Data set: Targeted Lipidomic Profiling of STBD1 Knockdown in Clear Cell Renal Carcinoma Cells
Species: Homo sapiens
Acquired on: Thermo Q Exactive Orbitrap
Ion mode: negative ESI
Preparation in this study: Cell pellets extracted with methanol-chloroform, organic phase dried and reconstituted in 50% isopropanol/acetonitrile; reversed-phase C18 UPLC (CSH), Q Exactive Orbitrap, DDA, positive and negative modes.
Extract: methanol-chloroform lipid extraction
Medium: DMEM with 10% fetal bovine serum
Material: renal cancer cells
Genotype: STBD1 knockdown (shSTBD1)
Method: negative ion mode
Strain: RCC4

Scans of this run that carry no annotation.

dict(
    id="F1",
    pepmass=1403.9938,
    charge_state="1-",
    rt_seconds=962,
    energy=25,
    peak_list=[(78.9569, 29), (89.9794, 7), (152.9951, 50), (255.2330, 100), (281.2483, 83), (391.2253, 31), (409.2342, 21), (417.2410, 25), (582.9240, 7), (673.4804, 52), (1171.9609, 9), (1251.4302, 8), (1403.9890, 15)]
)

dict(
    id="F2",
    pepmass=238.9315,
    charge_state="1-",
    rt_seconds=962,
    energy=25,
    peak_list=[(83.0453, 4), (102.9555, 100), (112.9840, 8), (195.1009, 5), (195.1387, 15)]
)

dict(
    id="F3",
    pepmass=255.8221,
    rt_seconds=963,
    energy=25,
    peak_list=[(181.1446, 4), (219.8452, 100), (219.8669, 5), (255.8219, 6)]
)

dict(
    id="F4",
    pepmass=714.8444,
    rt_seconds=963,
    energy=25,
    peak_list=[(151.9880, 42), (232.9809, 38), (238.9325, 73), (239.0505, 40), (286.0598, 42), (313.1148, 39), (317.3846, 39), (319.1002, 38), (580.8207, 57), (580.9249, 100), (581.0082, 69)]
)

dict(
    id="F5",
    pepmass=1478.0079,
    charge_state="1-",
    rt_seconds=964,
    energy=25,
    peak_list=[(150.8823, 12), (152.9953, 17), (230.2349, 18), (230.2564, 14), (281.2486, 100), (389.8679, 15), (417.2401, 25), (548.1856, 15), (725.2079, 17), (857.4719, 34), (909.3594, 17), (939.0864, 16), (1322.9424, 17), (1328.8824, 16), (1477.9888, 39)]
)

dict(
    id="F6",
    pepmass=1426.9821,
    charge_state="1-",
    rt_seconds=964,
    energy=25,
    peak_list=[(103.0436, 29), (152.9956, 44), (230.2871, 50), (255.2324, 100), (281.2492, 98), (303.9352, 33), (417.2398, 38), (543.8177, 26), (563.5123, 35), (642.7398, 30), (831.4565, 52), (832.4606, 47), (1426.9640, 94)]
)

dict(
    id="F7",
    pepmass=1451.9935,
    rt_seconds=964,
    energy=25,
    peak_list=[(216.1953, 29), (279.2346, 32), (281.2489, 100), (293.9577, 31), (314.9847, 33), (417.2407, 38), (971.3104, 34), (1189.0984, 34), (1313.0883, 35)]
)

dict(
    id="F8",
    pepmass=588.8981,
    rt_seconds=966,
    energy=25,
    peak_list=[(112.9843, 100), (157.2021, 33), (393.1006, 36), (565.1656, 36)]
)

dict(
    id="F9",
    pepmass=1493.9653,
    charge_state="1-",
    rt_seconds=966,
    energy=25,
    peak_list=[(167.0237, 50), (257.9315, 50), (274.2411, 59), (281.2503, 57), (324.3505, 62), (615.3733, 68), (786.1357, 57), (936.1556, 72), (1425.9836, 100), (1485.4243, 64)]
)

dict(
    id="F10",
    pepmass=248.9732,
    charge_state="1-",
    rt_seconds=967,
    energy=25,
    peak_list=[(112.9844, 2), (248.9732, 100)]
)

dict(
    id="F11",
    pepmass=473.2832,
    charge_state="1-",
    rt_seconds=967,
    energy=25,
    peak_list=[(80.7981, 4), (97.4753, 9), (97.4812, 10), (164.5961, 4), (190.0570, 4), (198.3542, 4), (220.1895, 5), (257.5110, 4), (473.2818, 100)]
)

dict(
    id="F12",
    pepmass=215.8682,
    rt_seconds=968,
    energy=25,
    peak_list=[(78.9174, 5), (125.8721, 100), (134.8641, 9), (157.8625, 40)]
)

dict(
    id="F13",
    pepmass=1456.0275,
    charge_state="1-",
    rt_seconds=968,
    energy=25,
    peak_list=[(78.9576, 19), (152.9949, 33), (279.2321, 7), (281.2487, 100), (283.2643, 5), (417.2409, 34), (435.2514, 14), (699.4985, 29), (862.9094, 3), (1350.4105, 3), (1456.0166, 7)]
)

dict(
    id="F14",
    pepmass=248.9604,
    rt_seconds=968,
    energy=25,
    peak_list=[(112.9843, 100)]
)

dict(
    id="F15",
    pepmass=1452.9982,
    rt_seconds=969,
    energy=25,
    peak_list=[(155.2023, 62), (174.1233, 54), (241.0046, 61), (275.3449, 51), (281.2474, 100), (282.2495, 55), (290.9972, 59), (574.7570, 75), (840.9612, 66)]
)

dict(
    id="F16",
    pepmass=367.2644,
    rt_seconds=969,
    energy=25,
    peak_list=[(94.9233, 20), (165.1155, 10), (231.7374, 10), (367.2637, 100)]
)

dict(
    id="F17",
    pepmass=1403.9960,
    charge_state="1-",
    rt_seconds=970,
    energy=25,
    peak_list=[(78.9572, 21), (141.8928, 8), (152.9951, 74), (255.2330, 100), (281.2488, 98), (391.2261, 35), (409.2345, 14), (417.2415, 46), (435.2531, 14), (673.4825, 71), (846.9944, 13), (876.6796, 12), (1033.8156, 10), (1303.8936, 11)]
)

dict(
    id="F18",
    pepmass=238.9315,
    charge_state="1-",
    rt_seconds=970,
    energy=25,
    peak_list=[(102.9555, 100), (112.9840, 8), (195.1391, 16)]
)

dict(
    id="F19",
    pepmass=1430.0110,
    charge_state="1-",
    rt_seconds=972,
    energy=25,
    peak_list=[(78.9568, 48), (135.9373, 15), (152.9949, 53), (255.2331, 27), (281.2483, 100), (294.3425, 18), (324.7773, 15), (417.2452, 32), (461.2008, 16), (611.3889, 18), (673.4816, 27), (699.4968, 22), (753.0214, 17), (859.2988, 18), (1429.9932, 32)]
)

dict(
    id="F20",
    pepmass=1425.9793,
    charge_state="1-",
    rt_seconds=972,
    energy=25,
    peak_list=[(92.9089, 50), (152.9941, 58), (217.0370, 57), (255.2329, 63), (271.0171, 49), (281.2492, 68), (1425.9767, 100)]
)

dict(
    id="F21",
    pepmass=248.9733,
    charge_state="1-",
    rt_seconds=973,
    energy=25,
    peak_list=[(112.9844, 2), (248.9731, 100)]
)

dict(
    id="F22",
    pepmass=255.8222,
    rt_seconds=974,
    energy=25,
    peak_list=[(119.9450, 8), (169.1127, 5), (219.8451, 100), (255.8212, 10)]
)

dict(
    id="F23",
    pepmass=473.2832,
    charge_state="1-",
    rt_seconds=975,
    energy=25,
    peak_list=[(200.8749, 7), (317.1147, 7), (432.4382, 8), (473.2826, 100)]
)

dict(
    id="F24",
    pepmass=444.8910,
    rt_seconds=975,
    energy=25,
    peak_list=[(89.0412, 28), (104.9520, 100), (127.8553, 27), (180.9713, 29), (226.2867, 35), (231.8880, 32), (240.9279, 35), (250.2359, 36), (279.1619, 36), (293.6806, 34), (301.3267, 32)]
)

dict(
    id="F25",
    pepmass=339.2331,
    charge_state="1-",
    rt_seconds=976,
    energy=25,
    peak_list=[(84.2838, 14), (97.4767, 18), (125.6643, 13), (163.1114, 24), (339.2333, 100)]
)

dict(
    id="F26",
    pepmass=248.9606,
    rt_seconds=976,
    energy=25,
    peak_list=[(112.9843, 100)]
)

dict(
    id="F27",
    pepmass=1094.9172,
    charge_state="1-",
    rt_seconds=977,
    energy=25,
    peak_list=[(113.0234, 26), (133.9855, 10), (180.1441, 13), (194.9004, 11), (230.1591, 17), (255.2328, 100), (283.7084, 11), (299.9565, 10), (502.9948, 11), (602.4144, 11), (609.3567, 11), (648.6247, 26), (792.6678, 20), (936.0699, 13)]
)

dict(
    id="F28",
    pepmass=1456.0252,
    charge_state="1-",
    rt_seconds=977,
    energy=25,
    peak_list=[(77.8940, 13), (152.9950, 33), (229.9492, 19), (281.2479, 100), (417.2410, 25), (569.0297, 16), (699.4991, 28)]
)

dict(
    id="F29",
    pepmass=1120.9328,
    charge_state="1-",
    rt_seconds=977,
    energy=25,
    peak_list=[(113.0228, 13), (193.1225, 9), (209.0623, 7), (281.2486, 100), (441.6996, 9), (648.6297, 19), (792.6763, 12), (1004.5669, 10)]
)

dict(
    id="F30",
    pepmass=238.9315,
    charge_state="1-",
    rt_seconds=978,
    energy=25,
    peak_list=[(102.9555, 100), (112.9837, 12), (195.1387, 7)]
)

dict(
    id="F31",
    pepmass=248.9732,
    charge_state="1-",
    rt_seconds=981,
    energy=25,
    peak_list=[(112.9844, 2), (248.9731, 100)]
)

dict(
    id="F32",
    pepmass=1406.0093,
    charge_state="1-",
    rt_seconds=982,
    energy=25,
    peak_list=[(80.0470, 33), (152.9948, 64), (191.2261, 36), (255.2334, 100), (281.2487, 44), (283.2640, 55), (341.4139, 39), (681.6476, 42), (735.0198, 42), (1142.2612, 42), (1317.0225, 39)]
)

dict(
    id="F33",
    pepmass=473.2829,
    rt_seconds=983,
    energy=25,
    peak_list=[(78.4126, 5), (83.6190, 4), (89.2402, 5), (93.9188, 5), (97.4792, 6), (194.5827, 5), (206.4639, 5), (209.7409, 5), (218.3886, 5), (473.2820, 100)]
)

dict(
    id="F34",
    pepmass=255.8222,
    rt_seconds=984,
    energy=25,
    peak_list=[(119.9459, 11), (219.8450, 100), (234.7826, 4), (255.8218, 5)]
)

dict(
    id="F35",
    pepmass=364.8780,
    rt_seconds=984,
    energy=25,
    peak_list=[(92.9265, 100), (102.9554, 99), (191.2112, 19), (228.9021, 26)]
)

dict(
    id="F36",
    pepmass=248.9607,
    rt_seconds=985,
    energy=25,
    peak_list=[(112.9844, 100)]
)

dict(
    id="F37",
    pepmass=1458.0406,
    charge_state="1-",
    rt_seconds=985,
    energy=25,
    peak_list=[(119.8669, 27), (152.9944, 49), (281.2485, 100), (283.2663, 46), (321.8276, 27), (417.2449, 44), (701.5090, 38), (1052.5928, 33), (1062.4503, 28), (1254.1317, 30), (1261.6719, 32)]
)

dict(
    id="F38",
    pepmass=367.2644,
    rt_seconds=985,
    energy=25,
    peak_list=[(94.9231, 36), (102.9553, 12), (231.9318, 15), (367.2640, 100)]
)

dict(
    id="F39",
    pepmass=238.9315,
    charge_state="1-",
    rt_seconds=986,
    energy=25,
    peak_list=[(102.9555, 100), (112.9841, 8), (129.0056, 3), (195.1386, 7)]
)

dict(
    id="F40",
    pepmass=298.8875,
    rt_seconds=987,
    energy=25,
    peak_list=[(83.8844, 9), (92.1299, 9), (94.9236, 100), (102.9551, 19), (104.9523, 25), (113.0570, 9), (158.8952, 10), (220.8631, 10), (252.9978, 11), (278.7643, 11), (285.3040, 10)]
)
